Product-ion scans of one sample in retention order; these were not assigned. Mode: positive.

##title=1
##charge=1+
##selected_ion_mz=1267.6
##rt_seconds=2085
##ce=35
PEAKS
1223.5;100.0
1105.2;63.0
1249.4;45.8
959.4;31.6
1231.3;19.5
1235.2;19.2
1250.5;15.9
881.5;11.5
1142.4;11.3
1222.5;10.8
1106.7;10.7
923.5;10.7
632.9;10.3
1248.0;9.3
955.4;8.3
1135.2;7.6
818.4;7.6
891.4;7.6
1085.3;7.4
1034.4;7.4
1205.9;7.3
696.9;7.2
//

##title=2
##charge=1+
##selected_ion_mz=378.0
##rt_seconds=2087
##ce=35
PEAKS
310.0;100.0
//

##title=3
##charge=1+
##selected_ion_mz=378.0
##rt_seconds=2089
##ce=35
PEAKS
310.0;100.0
//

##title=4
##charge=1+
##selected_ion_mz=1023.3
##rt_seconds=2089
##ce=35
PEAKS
979.5;100.0
1005.1;85.9
861.4;62.9
978.9;47.6
757.5;16.8
847.4;16.8
935.5;14.5
860.7;13.9
843.3;13.5
991.3;12.1
937.3;10.2
755.4;9.7
961.3;9.2
1005.8;8.6
799.3;8.4
715.0;8.4
873.2;8.3
899.8;8.3
1006.6;7.0
993.3;6.7
439.2;6.4
504.8;6.4
//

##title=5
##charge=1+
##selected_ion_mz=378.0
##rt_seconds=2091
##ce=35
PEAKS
310.0;100.0
//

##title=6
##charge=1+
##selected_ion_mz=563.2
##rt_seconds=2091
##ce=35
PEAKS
269.1;100.0
431.0;58.4
//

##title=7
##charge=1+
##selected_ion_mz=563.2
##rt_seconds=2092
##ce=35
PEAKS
269.1;100.0
431.0;58.6
//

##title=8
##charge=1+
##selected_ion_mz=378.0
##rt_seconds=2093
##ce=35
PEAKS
310.0;100.0
//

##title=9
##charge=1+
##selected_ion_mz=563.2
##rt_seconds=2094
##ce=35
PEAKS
269.1;100.0
431.0;58.9
//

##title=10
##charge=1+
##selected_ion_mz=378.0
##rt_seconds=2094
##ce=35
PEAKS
310.0;100.0
//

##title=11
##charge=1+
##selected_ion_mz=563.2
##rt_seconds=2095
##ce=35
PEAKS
269.1;100.0
431.0;59.1
//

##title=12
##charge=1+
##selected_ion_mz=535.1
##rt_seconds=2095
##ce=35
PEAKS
287.1;100.0
517.2;3.4
//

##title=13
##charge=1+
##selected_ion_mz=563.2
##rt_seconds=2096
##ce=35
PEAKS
269.1;100.0
431.0;58.3
315.2;6.7
//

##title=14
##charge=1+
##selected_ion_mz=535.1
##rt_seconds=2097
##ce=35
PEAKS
287.1;100.0
517.2;3.4
//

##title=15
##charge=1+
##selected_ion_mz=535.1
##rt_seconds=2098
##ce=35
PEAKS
287.1;100.0
517.1;3.7
//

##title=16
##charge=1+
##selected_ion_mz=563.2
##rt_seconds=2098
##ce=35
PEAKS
269.1;100.0
431.0;60.8
315.1;53.4
//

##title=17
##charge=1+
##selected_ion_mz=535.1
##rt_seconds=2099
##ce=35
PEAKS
287.1;100.0
517.1;4.0
//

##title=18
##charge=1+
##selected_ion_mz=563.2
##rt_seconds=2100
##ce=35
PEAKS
315.1;100.0
269.1;64.9
431.0;38.9
//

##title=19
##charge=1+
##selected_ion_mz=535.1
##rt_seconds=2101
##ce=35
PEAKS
287.1;100.0
517.2;4.1
329.1;3.2
//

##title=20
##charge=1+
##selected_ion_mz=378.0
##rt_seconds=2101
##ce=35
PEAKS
310.0;100.0
//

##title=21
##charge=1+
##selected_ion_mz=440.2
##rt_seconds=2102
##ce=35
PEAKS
294.9;100.0
259.0;57.2
163.0;18.0
277.0;17.9
240.9;16.2
243.2;15.7
273.0;10.9
294.3;10.2
217.0;9.0
145.0;7.7
225.2;7.1
404.9;6.0
223.0;5.5
255.2;5.5
312.9;5.3
237.1;3.6
207.2;3.4
180.9;3.1
276.4;3.0
//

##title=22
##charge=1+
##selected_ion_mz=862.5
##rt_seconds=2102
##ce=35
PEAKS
818.4;100.0
844.3;41.6
614.3;33.5
700.3;24.4
386.1;21.4
596.3;20.4
817.7;19.9
776.0;19.7
416.2;14.4
385.2;14.1
415.3;12.7
800.5;11.4
418.1;8.5
613.3;7.8
826.3;7.4
845.3;7.3
388.3;6.6
701.2;6.6
447.5;6.6
448.4;6.5
515.2;6.1
776.7;5.5
//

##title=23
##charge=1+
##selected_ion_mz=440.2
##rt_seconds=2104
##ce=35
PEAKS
294.9;100.0
258.9;54.8
277.0;18.9
243.2;13.4
163.0;13.0
241.1;12.2
273.1;9.9
217.0;8.9
145.1;7.4
225.2;7.0
223.0;5.3
255.2;5.3
404.9;4.3
237.2;3.9
313.0;3.8
422.9;3.5
//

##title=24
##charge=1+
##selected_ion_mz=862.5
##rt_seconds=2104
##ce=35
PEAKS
818.3;100.0
844.3;58.7
614.4;25.1
700.1;17.8
386.1;15.2
417.3;12.3
776.4;11.3
613.7;9.9
845.4;9.8
385.1;9.7
830.2;9.4
817.4;9.3
416.3;9.2
819.1;8.3
789.1;7.6
596.3;7.4
358.0;7.1
636.4;7.1
800.4;6.9
745.2;6.8
796.0;6.0
701.4;5.9
//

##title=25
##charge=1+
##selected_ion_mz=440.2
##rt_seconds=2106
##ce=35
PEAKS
294.9;100.0
258.9;50.6
277.0;16.8
241.0;13.5
163.0;13.3
243.2;11.2
217.1;8.7
273.2;6.2
225.2;5.9
145.0;5.4
404.9;4.7
255.1;4.7
222.9;4.3
422.7;4.2
237.1;3.9
313.1;3.5
//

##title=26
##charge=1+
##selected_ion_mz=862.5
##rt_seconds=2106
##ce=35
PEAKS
818.3;100.0
844.4;63.4
614.3;46.3
700.4;28.9
385.0;19.9
596.4;14.5
817.7;13.7
417.2;13.5
613.7;13.3
830.4;12.2
845.3;11.5
397.3;11.5
686.3;10.5
701.4;10.2
819.3;10.0
448.3;9.8
699.5;9.7
578.3;9.6
682.4;9.6
826.3;9.1
800.5;9.0
843.6;8.6
//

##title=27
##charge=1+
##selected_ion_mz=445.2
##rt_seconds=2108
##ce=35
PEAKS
333.1;100.0
//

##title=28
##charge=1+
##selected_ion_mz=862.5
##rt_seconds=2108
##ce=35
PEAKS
818.2;100.0
844.3;92.1
700.2;28.3
614.4;25.8
596.4;19.4
843.6;14.4
701.3;14.0
830.2;13.1
819.3;12.6
386.0;12.1
800.5;11.8
416.3;11.0
774.4;9.1
826.6;8.9
685.3;8.7
845.4;7.9
369.2;7.8
595.3;7.6
384.9;6.5
417.3;6.5
776.4;6.3
578.2;6.3
//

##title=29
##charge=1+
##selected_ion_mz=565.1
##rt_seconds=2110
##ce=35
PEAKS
317.1;100.0
547.1;5.4
//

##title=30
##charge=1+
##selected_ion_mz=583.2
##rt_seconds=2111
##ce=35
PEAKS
565.4;100.0
539.4;61.4
547.3;46.1
564.4;31.9
334.4;28.0
538.7;25.6
521.4;25.2
333.3;21.7
553.5;20.8
497.2;18.5
445.2;18.2
495.0;17.7
537.1;16.0
421.2;14.6
555.3;12.7
481.4;12.1
347.1;12.1
396.4;12.0
546.7;12.0
523.0;11.8
332.3;9.5
528.7;8.4
//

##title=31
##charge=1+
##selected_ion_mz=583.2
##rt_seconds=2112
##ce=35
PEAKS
565.2;100.0
539.3;40.4
421.3;16.8
547.2;15.0
521.4;12.1
538.3;10.0
333.5;9.3
334.3;8.3
523.3;7.8
511.0;7.6
439.3;7.5
497.3;7.4
528.8;5.9
332.4;5.4
379.3;5.2
363.3;5.1
463.6;5.0
553.4;4.9
380.3;4.5
519.5;4.2
445.3;4.2
391.1;4.2
//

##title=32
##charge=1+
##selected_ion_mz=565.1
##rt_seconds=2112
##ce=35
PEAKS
317.1;100.0
547.0;7.2
359.2;3.8
//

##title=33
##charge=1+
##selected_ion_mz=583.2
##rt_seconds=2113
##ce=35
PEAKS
539.4;100.0
565.3;80.2
547.1;46.0
334.3;42.3
538.4;32.5
564.4;31.8
333.4;19.5
421.3;18.6
361.4;15.6
405.5;14.6
537.4;14.6
355.5;14.2
523.3;13.7
553.4;13.3
347.2;13.1
407.1;10.5
521.4;10.1
379.3;10.0
477.3;9.2
380.3;8.1
451.1;8.0
406.5;7.7
//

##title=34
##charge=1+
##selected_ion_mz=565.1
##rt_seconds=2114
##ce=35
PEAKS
317.1;100.0
547.0;13.1
529.3;3.3
379.3;3.1
//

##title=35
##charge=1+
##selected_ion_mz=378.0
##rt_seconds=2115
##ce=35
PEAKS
310.0;100.0
//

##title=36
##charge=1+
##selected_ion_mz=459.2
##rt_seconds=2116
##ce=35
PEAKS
211.1;100.0
193.1;21.5
155.0;5.8
423.1;5.5
175.2;5.1
231.0;3.5
//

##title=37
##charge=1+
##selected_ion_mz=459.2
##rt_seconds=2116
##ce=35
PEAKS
211.1;100.0
193.1;20.4
423.2;5.8
175.2;5.3
155.1;4.8
405.3;3.4
231.1;3.3
441.1;3.1
403.1;3.1
//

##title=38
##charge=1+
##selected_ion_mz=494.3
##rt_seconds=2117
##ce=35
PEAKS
459.1;100.0
332.1;20.9
451.3;9.5
331.2;6.9
450.2;6.0
406.3;3.3
476.2;3.2
//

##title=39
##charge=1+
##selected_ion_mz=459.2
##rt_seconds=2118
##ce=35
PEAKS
211.1;100.0
193.1;22.1
175.2;6.8
423.1;6.6
441.1;4.5
155.1;3.9
135.2;3.7
405.3;3.3
//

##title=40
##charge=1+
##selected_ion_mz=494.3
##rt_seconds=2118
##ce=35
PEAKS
459.2;100.0
332.1;28.5
331.2;10.5
451.3;4.2
450.1;3.0
//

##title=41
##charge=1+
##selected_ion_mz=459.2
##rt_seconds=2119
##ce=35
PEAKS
211.1;100.0
193.1;26.8
175.2;11.3
423.1;9.4
441.0;8.6
135.1;6.2
155.1;3.6
//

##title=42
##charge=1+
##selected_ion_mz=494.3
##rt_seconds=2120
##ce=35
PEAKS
459.1;100.0
332.1;65.3
331.2;28.1
451.3;10.7
450.2;6.5
476.4;4.9
//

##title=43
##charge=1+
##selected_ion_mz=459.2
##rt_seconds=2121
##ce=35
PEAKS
211.1;100.0
193.1;31.5
175.2;18.1
441.0;13.8
423.1;12.9
135.2;10.7
231.0;3.9
133.2;3.1
//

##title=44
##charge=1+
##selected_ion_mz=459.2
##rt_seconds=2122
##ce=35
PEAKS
211.1;100.0
193.2;31.5
175.1;22.0
441.0;15.8
423.0;14.4
135.2;12.3
133.1;3.0
//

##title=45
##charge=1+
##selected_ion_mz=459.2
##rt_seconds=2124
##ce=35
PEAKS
211.1;100.0
193.2;34.9
175.2;20.2
440.9;16.9
423.0;15.2
135.2;11.7
231.1;3.0
//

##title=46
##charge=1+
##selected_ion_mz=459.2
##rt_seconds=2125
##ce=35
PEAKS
211.2;100.0
193.1;31.7
175.1;18.4
441.0;17.8
423.0;15.7
135.1;12.7
415.3;3.9
133.2;3.8
//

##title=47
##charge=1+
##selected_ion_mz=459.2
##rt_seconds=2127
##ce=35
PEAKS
211.1;100.0
193.1;29.4
415.3;14.3
441.1;14.1
175.2;13.9
423.2;10.0
135.2;7.9
133.1;3.7
397.1;3.2
//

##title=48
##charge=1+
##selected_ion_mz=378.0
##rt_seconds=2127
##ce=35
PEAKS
310.0;100.0
//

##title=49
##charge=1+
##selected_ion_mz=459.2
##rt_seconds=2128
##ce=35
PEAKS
211.1;100.0
193.2;27.3
175.2;12.3
441.2;11.3
423.1;9.3
415.2;8.7
135.2;7.4
155.1;4.3
//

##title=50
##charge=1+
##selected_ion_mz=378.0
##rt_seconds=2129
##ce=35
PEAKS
310.0;100.0
//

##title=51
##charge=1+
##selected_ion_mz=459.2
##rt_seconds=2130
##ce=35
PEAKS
211.2;100.0
193.2;27.3
175.2;12.0
441.2;10.7
415.2;8.4
423.1;7.1
135.2;5.2
231.1;3.8
155.1;3.6
//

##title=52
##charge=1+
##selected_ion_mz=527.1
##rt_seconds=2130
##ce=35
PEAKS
483.3;100.0
289.1;97.8
287.1;83.3
279.2;20.1
348.3;18.9
441.1;14.3
509.2;14.1
243.1;10.5
263.3;7.6
351.3;7.5
245.1;6.6
347.3;5.8
261.4;5.0
346.4;4.7
465.4;4.4
//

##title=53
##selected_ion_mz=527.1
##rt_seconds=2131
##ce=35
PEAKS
289.1;100.0
483.2;91.9
287.1;83.0
279.3;16.7
509.2;13.9
441.1;12.1
243.1;9.3
348.3;9.1
263.2;7.4
245.1;7.0
347.3;3.3
//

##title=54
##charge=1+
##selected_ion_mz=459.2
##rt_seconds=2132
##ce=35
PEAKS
211.1;100.0
193.2;28.1
415.2;22.7
297.1;15.8
441.3;13.8
175.3;13.0
423.1;7.5
135.1;6.9
174.6;3.7
155.1;3.4
//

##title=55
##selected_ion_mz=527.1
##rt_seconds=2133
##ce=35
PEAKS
289.0;100.0
483.3;93.8
287.1;83.0
279.2;17.4
509.2;11.1
441.3;10.5
243.2;7.3
245.2;7.1
348.3;5.5
263.2;5.1
347.3;3.3
//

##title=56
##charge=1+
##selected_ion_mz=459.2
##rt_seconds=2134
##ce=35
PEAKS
211.2;100.0
297.2;22.6
193.2;20.8
441.1;18.6
415.2;13.8
175.2;11.2
423.1;9.5
279.1;8.8
397.3;8.2
133.1;3.9
135.2;3.4
405.3;3.0
//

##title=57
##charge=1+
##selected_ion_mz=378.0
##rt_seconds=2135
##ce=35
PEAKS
310.0;100.0
//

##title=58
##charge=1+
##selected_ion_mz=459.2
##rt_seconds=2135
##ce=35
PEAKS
211.2;100.0
193.1;24.4
423.2;22.3
175.2;19.7
441.1;13.8
135.2;11.2
297.0;9.8
397.1;8.0
415.3;7.6
//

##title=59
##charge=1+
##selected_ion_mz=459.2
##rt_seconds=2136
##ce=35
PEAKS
211.1;100.0
423.1;26.0
193.2;21.9
441.2;21.5
175.1;20.5
415.3;20.0
440.6;13.5
135.1;8.6
297.2;7.6
397.3;7.2
133.2;4.5
327.3;3.1
//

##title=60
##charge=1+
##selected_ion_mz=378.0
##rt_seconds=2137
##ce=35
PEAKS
310.0;100.0
//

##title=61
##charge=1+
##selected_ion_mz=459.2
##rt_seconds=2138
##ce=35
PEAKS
211.2;100.0
441.2;31.0
415.3;29.5
193.2;20.7
423.1;19.8
297.1;19.1
175.2;17.5
135.2;11.2
397.1;10.5
279.3;7.8
440.6;6.9
231.1;3.6
373.2;3.5
133.3;3.3
335.2;3.2
//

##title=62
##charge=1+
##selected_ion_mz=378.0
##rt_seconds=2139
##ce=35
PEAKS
310.0;100.0
//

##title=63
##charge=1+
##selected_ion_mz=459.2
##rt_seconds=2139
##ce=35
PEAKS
211.1;100.0
423.2;23.9
441.1;22.3
415.2;19.2
193.2;16.2
175.2;11.4
440.5;9.9
397.2;9.5
297.1;9.0
135.2;7.8
279.2;6.8
133.2;3.0
//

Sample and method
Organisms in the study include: Glycyrrhiza glabra, Glycyrrhiza pallidiflora, Glycyrrhiza uralensis
Mass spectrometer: LTQ-FT (Thermo Fisher Scientific)
Sample: tissue: leaf; isolate: KDRI2022_SE34_GP0001; organism: Glycyrrhiza pallidiflora
Project: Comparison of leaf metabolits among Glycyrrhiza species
